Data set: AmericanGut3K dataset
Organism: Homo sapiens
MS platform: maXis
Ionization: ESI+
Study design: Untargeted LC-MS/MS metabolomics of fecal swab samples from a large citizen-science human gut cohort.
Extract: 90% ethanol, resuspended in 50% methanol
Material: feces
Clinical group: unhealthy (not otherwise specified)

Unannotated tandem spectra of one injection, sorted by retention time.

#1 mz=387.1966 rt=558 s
质荷比 & 相对强度 \\
387.197 & 100.0 \\
385.256 & 22.8 \\
341.193 & 16.6 \\
82.946 & 7.6 \\
385.340 & 7.2 \\
243.075 & 5.5 \\
342.191 & 5.3 \\
267.218 & 5.2 \\
109.092 & 5.0 \\
175.914 & 5.0 \\

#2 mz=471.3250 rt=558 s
质荷比 & 相对强度 \\
471.327 & 100.0 \\
125.138 & 11.5 \\
331.083 & 11.5 \\
428.392 & 9.0 \\
251.040 & 7.6 \\
289.081 & 7.0 \\
331.268 & 6.7 \\
204.107 & 6.4 \\
193.159 & 6.2 \\
425.295 & 6.2 \\

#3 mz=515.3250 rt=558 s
质荷比 & 相对强度 \\
417.150 & 100.0 \\
512.512 & 97.9 \\
141.066 & 82.6 \\
327.198 & 71.7 \\
256.267 & 69.6 \\
190.902 & 67.4 \\
98.983 & 65.2 \\
102.087 & 63.1 \\
427.260 & 63.1 \\
513.483 & 60.9 \\

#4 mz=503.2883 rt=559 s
质荷比 & 相对强度 \\
503.282 & 100.0 \\
457.272 & 16.0 \\
87.049 & 14.6 \\
233.178 & 11.9 \\
303.790 & 10.8 \\
501.329 & 10.6 \\
501.371 & 10.3 \\
97.101 & 10.0 \\
487.435 & 8.7 \\
165.086 & 7.6 \\

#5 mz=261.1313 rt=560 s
质荷比 & 相对强度 \\
261.128 & 100.0 \\
217.039 & 7.1 \\
218.105 & 5.0 \\

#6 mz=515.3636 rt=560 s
质荷比 & 相对强度 \\
512.484 & 100.0 \\
513.313 & 73.6 \\
284.825 & 60.4 \\
90.976 & 54.7 \\
217.127 & 52.8 \\
304.979 & 52.8 \\
471.410 & 52.8 \\
303.229 & 51.0 \\
512.528 & 47.2 \\
313.193 & 45.3 \\

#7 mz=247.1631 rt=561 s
质荷比 & 相对强度 \\
124.087 & 100.0 \\
125.090 & 22.9 \\
226.261 & 12.7 \\
165.116 & 9.0 \\
247.166 & 8.7 \\

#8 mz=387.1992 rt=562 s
质荷比 & 相对强度 \\
387.197 & 100.0 \\
385.244 & 37.7 \\
385.321 & 11.6 \\
341.193 & 11.3 \\
339.336 & 10.6 \\
178.861 & 9.0 \\
283.152 & 8.7 \\
223.057 & 7.1 \\
157.142 & 6.1 \\
344.054 & 5.8 \\

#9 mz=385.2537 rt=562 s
质荷比 & 相对强度 \\
338.342 & 100.0 \\
385.254 & 85.9 \\
383.279 & 71.8 \\
341.194 & 54.1 \\
88.046 & 34.1 \\
253.198 & 32.9 \\
97.099 & 30.6 \\
97.065 & 29.4 \\
383.364 & 28.2 \\
379.413 & 27.1 \\

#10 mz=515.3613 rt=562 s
质荷比 & 相对强度 \\
515.355 & 100.0 \\
512.516 & 13.2 \\
185.949 & 10.6 \\
513.505 & 10.6 \\
496.406 & 10.3 \\
219.137 & 10.1 \\
256.262 & 10.1 \\
87.053 & 8.6 \\
391.763 & 8.6 \\
173.091 & 8.3 \\

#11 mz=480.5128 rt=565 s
质荷比 & 相对强度 \\
480.518 & 100.0 \\
228.234 & 26.0 \\
465.375 & 11.7 \\
234.134 & 10.2 \\
100.987 & 9.3 \\
334.669 & 8.5 \\
373.219 & 8.5 \\
267.163 & 7.6 \\
243.243 & 7.3 \\
89.059 & 7.0 \\

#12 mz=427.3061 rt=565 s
质荷比 & 相对强度 \\
427.300 & 100.0 \\
165.097 & 9.9 \\
260.137 & 9.0 \\
411.279 & 7.6 \\
161.096 & 7.1 \\
191.073 & 7.1 \\
167.061 & 5.9 \\
220.126 & 5.2 \\
119.041 & 5.0 \\
206.123 & 4.7 \\

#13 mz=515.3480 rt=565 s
质荷比 & 相对强度 \\
515.355 & 100.0 \\
284.269 & 12.3 \\
512.518 & 11.5 \\
232.256 & 8.1 \\
239.144 & 7.1 \\
288.839 & 5.7 \\
513.351 & 5.5 \\
181.943 & 5.3 \\
283.260 & 5.1 \\
513.409 & 4.9 \\

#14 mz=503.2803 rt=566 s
质荷比 & 相对强度 \\
503.285 & 100.0 \\
501.334 & 10.6 \\
147.074 & 9.6 \\
97.101 & 8.4 \\
500.394 & 7.4 \\
97.044 & 7.1 \\
289.067 & 7.1 \\
298.040 & 6.9 \\
233.060 & 6.1 \\
293.180 & 6.1 \\

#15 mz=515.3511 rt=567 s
质荷比 & 相对强度 \\
515.353 & 100.0 \\
458.990 & 7.5 \\
470.319 & 6.3 \\
133.091 & 5.8 \\
415.299 & 5.2 \\
256.261 & 4.9 \\
458.341 & 4.9 \\
140.093 & 4.5 \\
495.026 & 4.2 \\
221.130 & 4.0 \\

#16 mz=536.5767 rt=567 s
质荷比 & 相对强度 \\
282.279 & 100.0 \\
536.583 & 82.3 \\
299.302 & 41.6 \\
281.292 & 26.3 \\
489.806 & 17.4 \\
534.565 & 15.3 \\
534.373 & 13.1 \\
300.308 & 12.5 \\
89.058 & 11.0 \\
371.097 & 10.1 \\

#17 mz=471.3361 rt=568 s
质荷比 & 相对强度 \\
361.168 & 100.0 \\
187.153 & 93.6 \\
469.352 & 93.6 \\
469.388 & 90.3 \\
240.263 & 87.1 \\
425.280 & 87.1 \\
165.090 & 77.4 \\
284.808 & 77.4 \\
131.047 & 74.2 \\
234.105 & 71.0 \\

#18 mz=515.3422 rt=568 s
质荷比 & 相对强度 \\
512.506 & 100.0 \\
283.268 & 48.6 \\
343.955 & 45.7 \\
313.063 & 35.7 \\
89.061 & 32.9 \\
184.889 & 25.7 \\
285.268 & 25.7 \\
377.147 & 25.7 \\
513.340 & 25.7 \\
513.449 & 24.3 \\

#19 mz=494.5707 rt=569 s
质荷比 & 相对强度 \\
98.985 & 100.0 \\
87.044 & 73.0 \\
267.175 & 62.1 \\
453.331 & 54.0 \\
435.259 & 48.7 \\
117.089 & 47.3 \\
448.363 & 45.9 \\
165.087 & 44.6 \\
230.221 & 43.2 \\
108.086 & 41.9 \\

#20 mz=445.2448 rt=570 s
质荷比 & 相对强度 \\
445.239 & 100.0 \\
443.341 & 27.3 \\
443.300 & 14.9 \\
293.187 & 7.8 \\
399.240 & 7.1 \\
283.150 & 6.7 \\
242.071 & 5.7 \\
378.998 & 5.7 \\
371.234 & 5.3 \\
400.246 & 4.6 \\

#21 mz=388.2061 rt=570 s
质荷比 & 相对强度 \\
388.201 & 100.0 \\
192.178 & 20.5 \\
341.209 & 20.5 \\
252.871 & 19.7 \\
333.150 & 18.8 \\
223.044 & 16.4 \\
386.253 & 14.7 \\
80.949 & 13.1 \\

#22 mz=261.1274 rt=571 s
质荷比 & 相对强度 \\
90.977 & 100.0 \\
243.140 & 44.7 \\
244.171 & 44.7 \\

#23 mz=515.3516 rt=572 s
质荷比 & 相对强度 \\
515.353 & 100.0 \\
290.825 & 11.0 \\
283.262 & 8.6 \\
158.151 & 7.6 \\
411.286 & 7.6 \\
451.295 & 7.2 \\
133.085 & 6.7 \\
181.951 & 6.7 \\
233.180 & 6.7 \\
308.841 & 6.7 \\

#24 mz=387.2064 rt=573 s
质荷比 & 相对强度 \\
385.262 & 100.0 \\
283.145 & 73.2 \\
341.187 & 63.3 \\
342.242 & 46.5 \\
385.208 & 45.1 \\
307.162 & 32.4 \\
229.044 & 28.2 \\
371.222 & 26.8 \\
268.150 & 25.4 \\
261.125 & 23.9 \\

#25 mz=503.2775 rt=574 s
质荷比 & 相对强度 \\
501.335 & 100.0 \\
311.292 & 36.9 \\
458.277 & 32.4 \\
165.109 & 24.3 \\
470.082 & 22.5 \\
483.346 & 22.5 \\
82.945 & 21.6 \\
87.042 & 21.6 \\
220.106 & 21.6 \\
457.269 & 21.6 \\

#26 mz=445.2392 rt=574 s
质荷比 & 相对强度 \\
445.242 & 100.0 \\
443.335 & 37.5 \\
443.294 & 25.5 \\
399.244 & 7.4 \\
401.253 & 7.2 \\
361.219 & 7.0 \\
404.946 & 6.8 \\
259.111 & 6.3 \\
275.132 & 6.1 \\
261.136 & 5.9 \\

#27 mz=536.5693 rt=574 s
质荷比 & 相对强度 \\
282.279 & 100.0 \\
284.295 & 26.3 \\
281.299 & 26.0 \\
299.306 & 18.7 \\
534.570 & 11.5 \\
196.009 & 10.3 \\
256.266 & 10.3 \\
534.286 & 9.7 \\
101.070 & 8.5 \\
137.059 & 8.5 \\

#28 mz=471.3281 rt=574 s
质荷比 & 相对强度 \\
468.315 & 100.0 \\
270.217 & 70.6 \\
469.235 & 68.7 \\
133.078 & 66.7 \\
141.158 & 64.7 \\
423.363 & 60.8 \\
361.190 & 58.8 \\
291.227 & 51.0 \\
451.349 & 41.2 \\
373.184 & 39.2 \\

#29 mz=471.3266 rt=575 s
质荷比 & 相对强度 \\
471.326 & 100.0 \\
468.545 & 13.9 \\
469.329 & 8.9 \\
212.200 & 7.9 \\
427.250 & 7.7 \\
468.309 & 7.7 \\
119.084 & 6.2 \\
354.155 & 5.7 \\
468.345 & 5.5 \\
454.979 & 5.2 \\

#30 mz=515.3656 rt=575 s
质荷比 & 相对强度 \\
284.271 & 100.0 \\
512.508 & 67.7 \\
190.901 & 64.5 \\
513.232 & 61.3 \\
161.018 & 53.2 \\
157.100 & 51.6 \\
345.109 & 48.4 \\
273.236 & 46.8 \\
300.792 & 46.8 \\
306.842 & 46.8 \\

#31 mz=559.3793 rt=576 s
质荷比 & 相对强度 \\
559.387 & 100.0 \\
87.045 & 17.9 \\
124.087 & 15.0 \\
557.384 & 13.9 \\
519.264 & 12.6 \\
515.310 & 12.0 \\
556.537 & 11.7 \\
556.373 & 6.6 \\
176.135 & 6.0 \\
215.149 & 6.0 \\

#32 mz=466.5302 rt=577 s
质荷比 & 相对强度 \\
203.043 & 100.0 \\
408.216 & 91.8 \\
181.077 & 75.6 \\
227.201 & 67.5 \\
463.260 & 64.9 \\
186.956 & 59.4 \\
449.326 & 56.7 \\
464.145 & 56.7 \\
411.192 & 54.1 \\
421.355 & 54.1 \\

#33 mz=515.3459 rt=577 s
质荷比 & 相对强度 \\
256.268 & 100.0 \\
513.523 & 85.1 \\
81.024 & 79.6 \\
202.050 & 72.2 \\
101.059 & 62.9 \\
431.238 & 59.3 \\
287.114 & 53.7 \\
80.948 & 48.1 \\
187.039 & 48.1 \\
188.913 & 48.1 \\

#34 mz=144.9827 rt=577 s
质荷比 & 相对强度 \\
121.964 & 100.0 \\
144.981 & 48.4 \\
131.960 & 25.2 \\

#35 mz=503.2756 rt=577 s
质荷比 & 相对强度 \\
503.281 & 100.0 \\
501.301 & 13.0 \\
457.279 & 11.7 \\
399.231 & 11.5 \\
501.336 & 11.2 \\
501.370 & 9.0 \\
290.977 & 8.8 \\
99.082 & 7.6 \\
484.514 & 7.4 \\
217.098 & 5.8 \\

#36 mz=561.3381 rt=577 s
质荷比 & 相对强度 \\
559.384 & 100.0 \\
559.517 & 29.6 \\
310.312 & 18.2 \\
515.323 & 18.0 \\
282.280 & 14.0 \\
309.321 & 12.1 \\
124.088 & 11.2 \\
458.270 & 8.6 \\
158.959 & 7.7 \\
185.115 & 7.7 \\

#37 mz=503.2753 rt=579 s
质荷比 & 相对强度 \\
501.336 & 100.0 \\
501.373 & 98.5 \\
457.279 & 82.1 \\
159.103 & 47.8 \\
486.373 & 44.8 \\
191.171 & 41.8 \\
441.410 & 40.3 \\
357.189 & 38.8 \\
500.528 & 38.8 \\
87.044 & 34.3 \\

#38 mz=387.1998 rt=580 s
质荷比 & 相对强度 \\
387.196 & 100.0 \\
385.254 & 34.4 \\
385.292 & 10.6 \\
381.995 & 8.9 \\
342.765 & 6.7 \\
220.960 & 6.2 \\
225.042 & 6.0 \\
258.948 & 5.5 \\
264.090 & 5.3 \\
341.186 & 5.3 \\

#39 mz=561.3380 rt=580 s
质荷比 & 相对强度 \\
559.382 & 100.0 \\
559.516 & 25.3 \\
282.274 & 14.2 \\
559.299 & 13.4 \\
310.308 & 8.9 \\
558.437 & 8.9 \\
133.088 & 8.6 \\
543.366 & 8.6 \\
124.086 & 8.1 \\
457.285 & 7.6 \\

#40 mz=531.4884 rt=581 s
质荷比 & 相对强度 \\
531.493 & 100.0 \\
87.047 & 10.0 \\
287.159 & 9.0 \\
119.089 & 8.7 \\
507.879 & 8.7 \\
213.072 & 7.4 \\
305.210 & 7.4 \\
171.096 & 6.4 \\
378.319 & 5.6 \\
412.272 & 5.6 \\

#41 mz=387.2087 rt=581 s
质荷比 & 相对强度 \\
385.258 & 100.0 \\
341.194 & 37.8 \\
99.078 & 20.9 \\
324.328 & 18.6 \\
385.168 & 16.9 \\
83.083 & 14.7 \\
243.117 & 13.6 \\
342.199 & 12.4 \\
373.449 & 12.4 \\
161.131 & 11.9 \\

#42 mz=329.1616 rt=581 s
质荷比 & 相对强度 \\
249.766 & 100.0 \\
327.381 & 92.7 \\
283.147 & 80.5 \\
121.003 & 78.0 \\
327.169 & 73.2 \\
91.977 & 63.4 \\
213.052 & 63.4 \\
270.326 & 53.7 \\
271.312 & 51.2 \\
310.310 & 51.2 \\

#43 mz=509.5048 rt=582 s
质荷比 & 相对强度 \\
509.508 & 100.0 \\
254.249 & 40.7 \\
282.283 & 33.9 \\
271.279 & 22.5 \\
299.305 & 16.2 \\
253.258 & 12.9 \\
300.310 & 11.6 \\
281.294 & 11.4 \\
283.278 & 8.5 \\
226.212 & 7.6 \\

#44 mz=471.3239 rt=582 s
质荷比 & 相对强度 \\
284.224 & 100.0 \\
468.546 & 97.0 \\
469.285 & 84.8 \\
283.173 & 81.8 \\
451.368 & 78.8 \\
468.320 & 72.7 \\
468.107 & 69.7 \\
419.322 & 60.6 \\
176.030 & 57.6 \\
242.842 & 57.6 \\

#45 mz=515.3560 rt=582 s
质荷比 & 相对强度 \\
515.357 & 100.0 \\
512.500 & 19.0 \\
512.376 & 13.5 \\
512.417 & 12.7 \\
469.314 & 10.1 \\
415.034 & 8.1 \\
512.065 & 8.1 \\
437.843 & 7.8 \\
279.716 & 7.2 \\
256.275 & 6.9 \\

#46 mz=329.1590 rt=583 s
质荷比 & 相对强度 \\
329.159 & 100.0 \\
97.097 & 14.4 \\
225.102 & 13.7 \\
111.113 & 8.3 \\
327.210 & 6.7 \\
327.376 & 6.4 \\
326.382 & 5.1 \\

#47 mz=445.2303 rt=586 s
质荷比 & 相对强度 \\
443.299 & 100.0 \\
443.337 & 44.9 \\
399.217 & 31.2 \\
138.055 & 18.2 \\
442.374 & 15.9 \\
372.105 & 14.2 \\
341.200 & 13.6 \\
443.168 & 13.1 \\
429.172 & 11.9 \\
440.863 & 10.8 \\

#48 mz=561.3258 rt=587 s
质荷比 & 相对强度 \\
561.323 & 100.0 \\
559.382 & 81.3 \\
559.514 & 20.2 \\
282.278 & 8.6 \\
515.308 & 5.6 \\
310.307 & 4.9 \\
520.971 & 4.3 \\
118.089 & 3.8 \\
175.132 & 3.3 \\
299.320 & 3.3 \\

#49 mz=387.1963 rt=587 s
质荷比 & 相对强度 \\
387.197 & 100.0 \\
385.258 & 36.2 \\
341.192 & 12.5 \\
385.303 & 5.8 \\
285.153 & 5.6 \\
165.050 & 5.4 \\
198.185 & 5.4 \\
221.087 & 4.9 \\
339.333 & 4.9 \\
184.101 & 4.5 \\

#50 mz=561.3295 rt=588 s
质荷比 & 相对强度 \\
559.379 & 100.0 \\
559.522 & 21.5 \\
515.319 & 14.7 \\
310.316 & 10.4 \\
282.280 & 8.7 \\
325.314 & 7.6 \\
172.203 & 6.0 \\
245.159 & 5.8 \\
516.945 & 5.5 \\
559.300 & 5.5 \\

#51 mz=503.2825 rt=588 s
质荷比 & 相对强度 \\
503.281 & 100.0 \\
457.282 & 13.4 \\
501.388 & 6.3 \\
162.985 & 6.1 \\
101.070 & 5.7 \\
316.700 & 5.0 \\
411.283 & 4.9 \\
169.081 & 4.5 \\
458.288 & 4.5 \\
445.211 & 4.3 \\

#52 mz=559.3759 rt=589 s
质荷比 & 相对强度 \\
559.381 & 100.0 \\
556.372 & 9.5 \\
515.322 & 7.6 \\
81.031 & 5.9 \\
87.047 & 5.6 \\
556.888 & 5.6 \\
557.377 & 5.6 \\
328.198 & 5.3 \\
517.338 & 5.3 \\
133.088 & 5.1 \\

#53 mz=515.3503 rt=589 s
质荷比 & 相对强度 \\
515.357 & 100.0 \\
256.261 & 13.5 \\
512.497 & 11.3 \\
479.322 & 8.9 \\
469.317 & 7.8 \\
427.267 & 7.2 \\
512.385 & 6.8 \\
498.245 & 6.1 \\
513.341 & 5.9 \\
512.043 & 5.7 \\

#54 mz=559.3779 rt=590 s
质荷比 & 相对强度 \\
559.385 & 100.0 \\
515.321 & 12.0 \\
457.275 & 9.8 \\
556.430 & 7.9 \\
302.831 & 6.2 \\
125.084 & 6.0 \\
557.383 & 5.0 \\
342.273 & 4.8 \\
180.109 & 4.6 \\
415.365 & 4.6 \\

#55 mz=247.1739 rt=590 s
质荷比 & 相对强度 \\
124.087 & 100.0 \\
125.092 & 10.0 \\
206.137 & 9.4 \\
189.112 & 8.9 \\
148.089 & 6.8 \\
83.064 & 5.2 \\

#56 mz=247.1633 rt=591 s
质荷比 & 相对强度 \\
124.087 & 100.0 \\
247.166 & 17.0 \\
125.087 & 11.1 \\
148.087 & 9.9 \\
206.137 & 5.9 \\

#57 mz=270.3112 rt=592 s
质荷比 & 相对强度 \\
270.314 & 100.0 \\
85.098 & 5.8 \\
139.237 & 3.4 \\

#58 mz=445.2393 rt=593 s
质荷比 & 相对强度 \\
445.244 & 100.0 \\
443.306 & 20.4 \\
399.231 & 8.0 \\
276.946 & 6.1 \\
356.857 & 6.1 \\
400.172 & 6.1 \\
306.978 & 5.0 \\
177.162 & 4.8 \\
324.887 & 4.4 \\
82.945 & 4.2 \\

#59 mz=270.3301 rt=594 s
质荷比 & 相对强度 \\
172.084 & 100.0 \\
230.170 & 100.0 \\
97.100 & 89.3 \\
197.112 & 75.0 \\
254.222 & 75.0 \\

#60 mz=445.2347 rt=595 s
质荷比 & 相对强度 \\
443.341 & 100.0 \\
399.236 & 70.7 \\
443.307 & 62.9 \\
119.090 & 27.6 \\
157.136 & 24.1 \\
442.442 & 20.7 \\
133.037 & 19.0 \\
442.953 & 19.0 \\
400.239 & 16.4 \\
386.100 & 15.5 \\

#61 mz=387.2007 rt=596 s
质荷比 & 相对强度 \\
387.202 & 100.0 \\
385.257 & 22.8 \\
335.888 & 7.5 \\
341.196 & 7.4 \\
184.067 & 4.4 \\
302.804 & 3.4 \\
325.201 & 3.4 \\
227.169 & 2.9 \\
223.065 & 2.8 \\
90.976 & 2.5 \\

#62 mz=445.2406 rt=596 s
质荷比 & 相对强度 \\
445.240 & 100.0 \\
443.337 & 27.0 \\
399.241 & 14.5 \\
443.267 & 7.9 \\
442.398 & 6.4 \\
309.195 & 5.9 \\
442.351 & 5.5 \\
400.242 & 5.3 \\
311.096 & 4.2 \\
183.062 & 3.9 \\

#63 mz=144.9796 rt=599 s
质荷比 & 相对强度 \\
121.965 & 100.0 \\
144.983 & 80.9 \\
131.961 & 11.9 \\

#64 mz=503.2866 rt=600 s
质荷比 & 相对强度 \\
503.281 & 100.0 \\
501.320 & 11.4 \\
501.368 & 8.8 \\
306.213 & 6.2 \\
400.233 & 5.8 \\
337.090 & 5.4 \\
371.187 & 5.4 \\
457.266 & 5.4 \\
457.200 & 5.2 \\
175.072 & 4.6 \\

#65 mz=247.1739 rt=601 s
质荷比 & 相对强度 \\
124.086 & 100.0 \\
189.113 & 13.1 \\
165.114 & 8.5 \\
148.087 & 7.3 \\
125.089 & 4.7 \\

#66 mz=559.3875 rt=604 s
质荷比 & 相对强度 \\
559.379 & 100.0 \\
124.088 & 14.2 \\
556.371 & 13.7 \\
457.278 & 12.1 \\
557.374 & 11.6 \\
261.163 & 11.4 \\
285.141 & 10.3 \\
515.310 & 8.8 \\
203.127 & 8.5 \\
283.179 & 7.8 \\

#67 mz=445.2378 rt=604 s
质荷比 & 相对强度 \\
445.241 & 100.0 \\
443.334 & 28.4 \\
399.237 & 16.2 \\
179.128 & 9.2 \\
341.193 & 7.6 \\
107.967 & 7.1 \\
379.211 & 7.1 \\
133.983 & 6.1 \\
359.195 & 5.7 \\
385.096 & 5.0 \\

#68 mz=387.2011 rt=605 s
质荷比 & 相对强度 \\
387.199 & 100.0 \\
385.239 & 15.4 \\
385.297 & 7.6 \\
383.168 & 7.2 \\
341.195 & 7.0 \\
368.327 & 6.2 \\
80.948 & 5.8 \\
327.174 & 5.8 \\
357.918 & 5.1 \\
209.024 & 4.3 \\

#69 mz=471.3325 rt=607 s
质荷比 & 相对强度 \\
471.331 & 100.0 \\
469.197 & 8.6 \\
427.218 & 6.5 \\
468.353 & 5.9 \\
389.129 & 5.7 \\
158.964 & 4.5 \\
134.998 & 4.3 \\
245.088 & 4.3 \\
468.256 & 4.3 \\
427.276 & 4.1 \\

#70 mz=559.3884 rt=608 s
质荷比 & 相对强度 \\
559.380 & 100.0 \\
515.313 & 10.3 \\
557.367 & 7.6 \\
255.165 & 7.4 \\
226.957 & 5.6 \\
540.324 & 5.6 \\
556.383 & 5.6 \\
481.001 & 4.9 \\
494.031 & 4.9 \\
516.310 & 4.9 \\

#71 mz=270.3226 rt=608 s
质荷比 & 相对强度 \\
85.100 & 100.0 \\
189.119 & 55.3 \\
184.891 & 51.1 \\
201.158 & 46.8 \\
215.025 & 46.8 \\
254.253 & 44.7 \\
204.918 & 38.3 \\

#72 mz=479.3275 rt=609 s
质荷比 & 相对强度 \\
479.322 & 100.0 \\
98.985 & 29.5 \\
311.139 & 13.8 \\
440.313 & 9.5 \\
176.064 & 9.2 \\
272.988 & 8.4 \\
333.140 & 8.4 \\
174.930 & 7.6 \\
361.226 & 7.3 \\
412.995 & 7.0 \\

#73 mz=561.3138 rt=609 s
质荷比 & 相对强度 \\
559.379 & 100.0 \\
559.529 & 28.3 \\
282.278 & 9.0 \\
310.315 & 6.7 \\
125.086 & 4.5 \\
90.972 & 4.3 \\
299.302 & 4.3 \\
389.017 & 4.0 \\

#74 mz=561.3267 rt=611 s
质荷比 & 相对强度 \\
559.380 & 100.0 \\
561.323 & 90.7 \\
559.511 & 31.5 \\
515.315 & 9.8 \\
87.045 & 7.1 \\
518.543 & 5.8 \\
83.051 & 5.1 \\
327.343 & 5.1 \\
534.195 & 5.1 \\
192.192 & 5.0 \\

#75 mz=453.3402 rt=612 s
质荷比 & 相对强度 \\
187.037 & 100.0 \\
435.380 & 16.8 \\
216.924 & 16.0 \\
227.199 & 13.9 \\
393.155 & 13.1 \\
383.032 & 12.3 \\
188.042 & 11.5 \\
158.965 & 11.1 \\
417.215 & 11.1 \\
327.105 & 10.2 \\

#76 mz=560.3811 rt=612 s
质荷比 & 相对强度 \\
560.387 & 100.0 \\
558.401 & 54.9 \\
557.359 & 46.9 \\
558.350 & 41.6 \\
469.313 & 38.9 \\
516.336 & 34.5 \\
226.956 & 31.0 \\
557.026 & 29.2 \\
558.507 & 29.2 \\
393.184 & 26.5 \\

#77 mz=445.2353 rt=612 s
质荷比 & 相对强度 \\
445.238 & 100.0 \\
443.337 & 25.9 \\
399.237 & 19.1 \\
443.289 & 11.5 \\
369.158 & 4.9 \\
80.950 & 4.2 \\
90.977 & 3.8 \\
145.059 & 3.8 \\
341.179 & 3.8 \\
308.228 & 3.1 \\

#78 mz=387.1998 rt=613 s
质荷比 & 相对强度 \\
387.198 & 100.0 \\
385.251 & 11.4 \\
341.192 & 8.9 \\
321.141 & 8.4 \\
341.213 & 7.6 \\
168.185 & 5.4 \\
301.173 & 5.1 \\
168.079 & 4.7 \\
271.115 & 3.9 \\
312.315 & 3.3 \\

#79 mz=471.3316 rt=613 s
质荷比 & 相对强度 \\
471.330 & 100.0 \\
406.344 & 5.8 \\
469.318 & 5.4 \\
237.051 & 5.0 \\
161.131 & 4.8 \\
468.348 & 4.3 \\
414.943 & 3.9 \\
280.870 & 3.5 \\
450.210 & 3.5 \\
469.363 & 3.2 \\

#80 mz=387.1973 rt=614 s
质荷比 & 相对强度 \\
387.201 & 100.0 \\
385.254 & 16.6 \\
341.196 & 7.5 \\
216.937 & 5.1 \\
384.292 & 4.1 \\
274.146 & 3.2 \\
344.992 & 3.0 \\
80.947 & 2.9 \\
82.947 & 2.9 \\
301.159 & 2.8 \\

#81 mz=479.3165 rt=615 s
质荷比 & 相对强度 \\
479.321 & 100.0 \\
98.984 & 17.6 \\
219.176 & 12.0 \\
430.156 & 9.7 \\
432.344 & 8.4 \\
123.046 & 7.8 \\
89.060 & 7.5 \\
352.893 & 7.5 \\
85.100 & 7.2 \\
161.011 & 6.7 \\

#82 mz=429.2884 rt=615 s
质荷比 & 相对强度 \\
427.303 & 100.0 \\
90.976 & 11.9 \\
304.973 & 7.6 \\
377.736 & 6.9 \\
295.089 & 6.4 \\
158.964 & 6.2 \\
304.959 & 6.2 \\
226.948 & 5.7 \\
382.202 & 5.7 \\
365.160 & 5.0 \\

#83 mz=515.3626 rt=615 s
质荷比 & 相对强度 \\
515.356 & 100.0 \\
469.310 & 7.5 \\
512.504 & 6.4 \\
80.953 & 6.2 \\
513.416 & 6.2 \\
310.019 & 6.0 \\
87.055 & 4.6 \\
283.263 & 4.6 \\
333.004 & 4.6 \\
90.975 & 4.3 \\

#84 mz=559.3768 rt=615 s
质荷比 & 相对强度 \\
559.385 & 100.0 \\
556.406 & 10.3 \\
516.327 & 8.7 \\
515.324 & 8.5 \\
538.886 & 7.3 \\
87.044 & 7.1 \\
522.561 & 6.9 \\
226.919 & 6.4 \\
557.517 & 6.2 \\
321.165 & 6.0 \\

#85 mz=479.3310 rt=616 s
质荷比 & 相对强度 \\
311.129 & 100.0 \\
98.987 & 91.2 \\
352.194 & 60.3 \\
140.062 & 52.9 \\
361.090 & 45.6 \\
283.015 & 41.2 \\
427.014 & 41.2 \\
134.991 & 39.7 \\
317.177 & 39.7 \\
438.982 & 39.7 \\

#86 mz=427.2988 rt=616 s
质荷比 & 相对强度 \\
427.303 & 100.0 \\
90.977 & 20.5 \\
167.069 & 6.6 \\
107.084 & 6.3 \\
208.911 & 6.1 \\
318.206 & 6.1 \\
133.066 & 5.7 \\
80.945 & 5.5 \\
336.277 & 5.3 \\
346.965 & 5.1 \\

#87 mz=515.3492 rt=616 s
质荷比 & 相对强度 \\
515.356 & 100.0 \\
512.506 & 14.1 \\
256.267 & 7.1 \\
427.323 & 5.7 \\
455.380 & 5.2 \\
467.376 & 5.1 \\
284.265 & 4.9 \\
445.221 & 3.7 \\
369.224 & 3.2 \\
485.990 & 3.2 \\

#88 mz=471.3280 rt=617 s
质荷比 & 相对强度 \\
471.329 & 100.0 \\
401.002 & 7.1 \\
123.044 & 6.9 \\
80.950 & 5.8 \\
157.995 & 5.6 \\
395.485 & 5.6 \\
410.174 & 5.4 \\
469.327 & 5.4 \\
172.112 & 4.7 \\
106.958 & 4.5 \\

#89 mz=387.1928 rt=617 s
质荷比 & 相对强度 \\
387.198 & 100.0 \\
385.258 & 55.0 \\
341.193 & 19.6 \\
385.222 & 9.2 \\
133.086 & 8.4 \\
232.987 & 8.4 \\
220.961 & 8.1 \\
245.056 & 7.6 \\
196.158 & 7.3 \\
80.946 & 7.1 \\

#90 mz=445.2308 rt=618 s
质荷比 & 相对强度 \\
443.295 & 100.0 \\
443.331 & 61.3 \\
399.244 & 47.8 \\
242.838 & 14.8 \\
401.197 & 13.5 \\
304.141 & 11.7 \\
222.988 & 11.3 \\
377.196 & 11.3 \\
402.968 & 11.3 \\
428.266 & 11.3 \\

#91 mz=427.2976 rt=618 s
质荷比 & 相对强度 \\
427.301 & 100.0 \\
425.296 & 11.5 \\
209.026 & 10.8 \\
389.361 & 10.5 \\
151.073 & 9.3 \\
318.296 & 9.3 \\
222.984 & 8.1 \\
384.043 & 7.3 \\
197.081 & 6.8 \\
163.107 & 5.9 \\

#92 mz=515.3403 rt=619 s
质荷比 & 相对强度 \\
512.503 & 100.0 \\
110.026 & 65.3 \\
472.226 & 61.2 \\
195.097 & 57.2 \\
382.152 & 55.1 \\
275.114 & 53.1 \\
404.980 & 53.1 \\
289.016 & 51.0 \\
452.312 & 49.0 \\
295.181 & 46.9 \\

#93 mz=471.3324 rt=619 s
质荷比 & 相对强度 \\
387.232 & 100.0 \\
85.103 & 97.2 \\
219.944 & 97.2 \\
309.345 & 94.4 \\
468.545 & 91.6 \\
175.095 & 88.8 \\
355.021 & 88.8 \\
375.392 & 88.8 \\
468.262 & 75.0 \\
140.078 & 72.2 \\

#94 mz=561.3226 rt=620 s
质荷比 & 相对强度 \\
561.325 & 100.0 \\
559.381 & 96.6 \\
559.521 & 38.8 \\
559.289 & 8.0 \\
283.148 & 5.5 \\
515.325 & 5.3 \\
310.313 & 4.6 \\
281.148 & 4.5 \\
130.096 & 4.3 \\
558.440 & 4.3 \\

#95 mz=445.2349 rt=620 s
质荷比 & 相对强度 \\
445.239 & 100.0 \\
443.331 & 20.9 \\
399.240 & 15.5 \\
443.297 & 12.9 \\
128.010 & 5.1 \\
163.110 & 5.1 \\
198.155 & 5.1 \\
341.188 & 4.4 \\
106.945 & 4.3 \\
400.227 & 4.1 \\

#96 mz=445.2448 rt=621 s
质荷比 & 相对强度 \\
445.239 & 100.0 \\
443.330 & 26.2 \\
443.302 & 25.6 \\
279.119 & 4.5 \\
341.196 & 4.5 \\
171.031 & 3.9 \\
125.956 & 3.7 \\
264.943 & 3.4 \\
143.009 & 3.3 \\
174.995 & 3.3 \\

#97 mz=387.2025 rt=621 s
质荷比 & 相对强度 \\
387.199 & 100.0 \\
385.264 & 17.0 \\
80.947 & 12.3 \\
275.309 & 7.8 \\
371.221 & 7.3 \\
217.960 & 6.9 \\
219.028 & 6.2 \\
223.096 & 5.6 \\
132.988 & 5.4 \\
367.173 & 5.2 \\

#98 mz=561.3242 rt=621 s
质荷比 & 相对强度 \\
561.324 & 100.0 \\
559.382 & 69.9 \\
559.517 & 28.5 \\
515.303 & 4.6 \\
559.464 & 4.3 \\
344.251 & 3.5 \\
233.988 & 3.4 \\
481.395 & 3.3 \\
559.290 & 3.3 \\
310.309 & 3.2 \\

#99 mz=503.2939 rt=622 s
质荷比 & 相对强度 \\
457.278 & 100.0 \\
501.369 & 58.3 \\
458.288 & 25.6 \\
501.300 & 23.2 \\
500.494 & 19.0 \\
87.044 & 15.5 \\
120.912 & 15.5 \\
238.893 & 15.5 \\
400.246 & 15.5 \\
459.226 & 15.5 \\

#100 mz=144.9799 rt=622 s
质荷比 & 相对强度 \\
121.965 & 100.0 \\
144.982 & 38.6 \\
131.962 & 12.0 \\

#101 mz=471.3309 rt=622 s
质荷比 & 相对强度 \\
471.329 & 100.0 \\
468.448 & 9.1 \\
468.547 & 6.6 \\
469.317 & 6.4 \\
118.085 & 6.0 \\
337.236 & 6.0 \\
405.219 & 6.0 \\
407.192 & 5.8 \\
427.203 & 5.3 \\
240.193 & 4.9 \\

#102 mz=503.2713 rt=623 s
质荷比 & 相对强度 \\
501.327 & 100.0 \\
457.273 & 87.7 \\
458.306 & 56.9 \\
222.972 & 52.3 \\
501.186 & 49.3 \\
353.250 & 46.2 \\
402.259 & 46.2 \\
197.080 & 43.1 \\
218.197 & 43.1 \\
163.003 & 41.6 \\

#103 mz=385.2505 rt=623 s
质荷比 & 相对强度 \\
383.278 & 100.0 \\
341.191 & 35.2 \\
327.220 & 22.3 \\
216.916 & 20.3 \\
383.170 & 18.3 \\
179.177 & 16.3 \\
344.777 & 14.4 \\
383.436 & 11.9 \\
90.973 & 10.9 \\
175.094 & 10.4 \\

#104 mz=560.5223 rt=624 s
质荷比 & 相对强度 \\
560.525 & 100.0 \\
515.327 & 51.9 \\
557.373 & 28.4 \\
448.435 & 22.4 \\
516.333 & 18.6 \\
322.959 & 17.5 \\
218.076 & 16.4 \\
298.963 & 16.4 \\
501.982 & 15.8 \\
199.001 & 15.3 \\

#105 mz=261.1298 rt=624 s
质荷比 & 相对强度 \\
261.132 & 100.0 \\
90.975 & 6.2 \\

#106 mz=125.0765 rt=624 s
质荷比 & 相对强度 \\
125.079 & 100.0 \\
83.060 & 31.8 \\
107.058 & 10.8 \\

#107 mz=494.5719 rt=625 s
质荷比 & 相对强度 \\
494.569 & 100.0 \\
453.324 & 17.5 \\
326.873 & 12.8 \\
478.402 & 10.3 \\
473.019 & 9.1 \\
455.993 & 8.8 \\
400.373 & 8.4 \\
253.053 & 7.5 \\
207.064 & 7.2 \\
435.202 & 7.2 \\

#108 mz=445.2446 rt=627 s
质荷比 & 相对强度 \\
445.243 & 100.0 \\
443.318 & 18.2 \\
399.236 & 14.9 \\
83.086 & 4.9 \\
82.944 & 4.8 \\
132.964 & 4.8 \\
216.107 & 4.1 \\
309.126 & 4.0 \\
353.984 & 3.8 \\
407.140 & 3.6 \\

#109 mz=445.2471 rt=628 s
质荷比 & 相对强度 \\
443.299 & 100.0 \\
443.336 & 56.5 \\
399.238 & 55.6 \\
347.137 & 35.5 \\
443.673 & 29.8 \\
135.007 & 29.0 \\
283.141 & 26.6 \\
400.257 & 25.0 \\
302.917 & 22.6 \\
167.065 & 21.0 \\

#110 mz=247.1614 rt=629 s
质荷比 & 相对强度 \\
124.086 & 100.0 \\
125.087 & 18.2 \\
247.164 & 18.2 \\
148.087 & 10.5 \\
165.123 & 7.0 \\
124.046 & 6.8 \\
108.075 & 6.2 \\
206.152 & 5.5 \\
119.062 & 5.0 \\
207.144 & 4.8 \\

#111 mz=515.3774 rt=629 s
质荷比 & 相对强度 \\
512.506 & 100.0 \\
469.304 & 50.6 \\
256.220 & 41.8 \\
90.976 & 38.0 \\
229.004 & 38.0 \\
262.976 & 34.2 \\
311.145 & 34.2 \\
351.012 & 34.2 \\
448.035 & 32.9 \\
457.001 & 32.9 \\

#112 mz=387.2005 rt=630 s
质荷比 & 相对强度 \\
387.199 & 100.0 \\
385.256 & 27.3 \\
341.201 & 10.7 \\
283.142 & 9.9 \\
385.297 & 6.2 \\
269.868 & 5.8 \\
217.091 & 4.6 \\
375.954 & 4.6 \\
162.050 & 4.0 \\
219.061 & 4.0 \\

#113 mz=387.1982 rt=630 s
质荷比 & 相对强度 \\
387.200 & 100.0 \\
385.253 & 21.3 \\
385.283 & 16.6 \\
341.193 & 15.8 \\
385.192 & 8.5 \\
90.995 & 7.2 \\
220.972 & 6.0 \\
250.968 & 5.8 \\
147.066 & 5.6 \\
82.945 & 5.5 \\
